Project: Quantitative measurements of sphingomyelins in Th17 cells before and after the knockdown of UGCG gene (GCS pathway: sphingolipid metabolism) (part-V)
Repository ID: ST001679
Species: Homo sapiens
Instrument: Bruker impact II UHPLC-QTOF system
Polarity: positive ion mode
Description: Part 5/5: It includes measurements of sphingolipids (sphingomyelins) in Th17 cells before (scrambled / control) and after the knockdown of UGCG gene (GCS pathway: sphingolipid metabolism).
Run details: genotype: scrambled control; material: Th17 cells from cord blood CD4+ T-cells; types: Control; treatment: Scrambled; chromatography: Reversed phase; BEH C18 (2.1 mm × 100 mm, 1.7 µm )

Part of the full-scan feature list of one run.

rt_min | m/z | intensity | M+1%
3.18 | 424.152 | 3.5e3 | 28
3.18 | 382.214 | 2.1e3 | -
3.18 | 408.333 | 1.9e3 | 29
3.18 | 465.157 | 1.8e3 | 34
3.18 | 297.080 | 1.7e3 | -
3.18 | 344.259 | 1.5e3 | -
3.18 | 531.233 | 1.4e3 | -
3.18 | 475.294 | 1.2e3 | -
3.18 | 250.084 | 1.2e3 | -
3.18 | 209.079 | 9.9e2 | -
3.18 | 391.339 | 9.6e2 | -
3.19 | 406.241 | 4.7e3 | 32
3.19 | 452.392 | 2.8e3 | 32
3.19 | 628.496 | 1.6e3 | 33
3.19 | 408.365 | 1.5e3 | -
3.19 | 770.521 | 1.2e3 | 59
3.19 | 326.247 | 1.2e3 | -
3.19 | 364.194 | 9.6e2 | -
3.19 | 518.318 | 6.0e3 | 28
3.19 | 407.334 | 4.1e3 | -
3.19 | 584.470 | 2.4e3 | 38
3.19 | 366.241 | 1.3e3 | -
3.19 | 376.316 | 1.2e3 | -
3.19 | 628.460 | 1.1e3 | -
3.19 | 379.235 | 1.1e3 | -
3.19 | 672.521 | 1.0e3 | 51
3.19 | 463.209 | 9.6e2 | -
3.20 | 534.292 | 8.3e3 | 26
3.20 | 702.532 | 7.5e3 | 47
3.20 | 540.444 | 3.7e3 | 34
3.20 | 392.289 | 2.1e3 | 39
3.21 | 311.162 | 5.3e3 | 25
3.21 | 665.496 | 1.4e3 | 99
3.21 | 325.232 | 1.3e3 | -
3.21 | 726.496 | 1.1e3 | 54
3.21 | 414.109 | 1.0e3 | -
3.22 | 533.168 | 4.3e3 | 35
3.22 | 428.371 | 3.9e3 | 36
3.22 | 682.469 | 1.3e3 | 43
3.22 | 542.257 | 1.1e3 | -
3.23 | 352.319 | 3.0e3 | 32
3.23 | 390.274 | 2.9e3 | -
3.23 | 563.186 | 1.7e3 | 41
3.23 | 391.280 | 1.4e3 | -
3.23 | 471.247 | 1.3e3 | -
3.23 | 730.526 | 1.2e3 | 62
3.23 | 638.439 | 1.2e3 | 45
3.24 | 286.309 | 1.5e3 | -
3.24 | 463.326 | 1.3e3 | 45
3.24 | 464.355 | 1.2e3 | -
3.25 | 336.309 | 6.1e3 | 24
3.25 | 608.388 | 3.4e3 | 43
3.25 | 374.300 | 2.0e3 | 28
3.25 | 560.308 | 1.9e3 | 38
3.25 | 544.335 | 1.6e3 | 36
3.25 | 383.216 | 1.4e3 | -
3.25 | 367.243 | 1.1e3 | -
3.25 | 385.291 | 1.0e3 | -
3.25 | 476.272 | 1.0e3 | -
3.25 | 652.414 | 1.8e3 | 40
3.25 | 686.501 | 1.4e3 | -
3.25 | 694.517 | 1.3e3 | -
3.26 | 341.263 | 1.6e3 | -
3.26 | 529.354 | 1.0e3 | -
3.27 | 575.067 | 1.0e4 | 41
3.27 | 297.238 | 5.4e3 | 24
3.27 | 313.212 | 2.7e3 | -
3.27 | 642.475 | 1.8e3 | 38
3.28 | 311.254 | 2.6e3 | -
3.28 | 674.458 | 2.2e3 | 46
3.28 | 679.415 | 1.6e3 | 49
3.28 | 292.282 | 1.4e3 | -
3.29 | 420.329 | 4.0e3 | -
3.29 | 353.350 | 2.6e3 | 33
3.29 | 253.212 | 1.2e3 | -
3.30 | 480.306 | 9.5e3 | 28
3.30 | 425.284 | 1.2e3 | -
3.30 | 666.430 | 1.1e4 | 39
3.30 | 538.348 | 5.8e3 | 33
3.30 | 598.449 | 2.1e3 | -
3.30 | 622.404 | 1.5e3 | 45
3.30 | 417.238 | 9.8e2 | -
3.31 | 554.423 | 3.1e3 | -
3.31 | 351.248 | 1.4e3 | -
3.31 | 367.222 | 1.3e3 | -
3.31 | 259.188 | 1.0e3 | -
3.32 | 480.342 | 5.5e3 | 26
3.32 | 315.251 | 4.2e3 | 30
3.32 | 353.206 | 2.4e3 | 30
3.32 | 337.232 | 1.9e3 | -
3.32 | 327.227 | 1.6e3 | -
3.32 | 484.408 | 1.6e3 | -
3.32 | 723.537 | 1.5e3 | 64
3.33 | 289.271 | 5.1e3 | 21
3.33 | 421.349 | 3.0e3 | -
3.34 | 466.371 | 4.2e3 | 35
3.34 | 510.397 | 4.2e3 | 31
3.34 | 239.147 | 1.1e3 | -
3.34 | 306.298 | 1.1e3 | -
3.34 | 443.331 | 1.0e3 | -
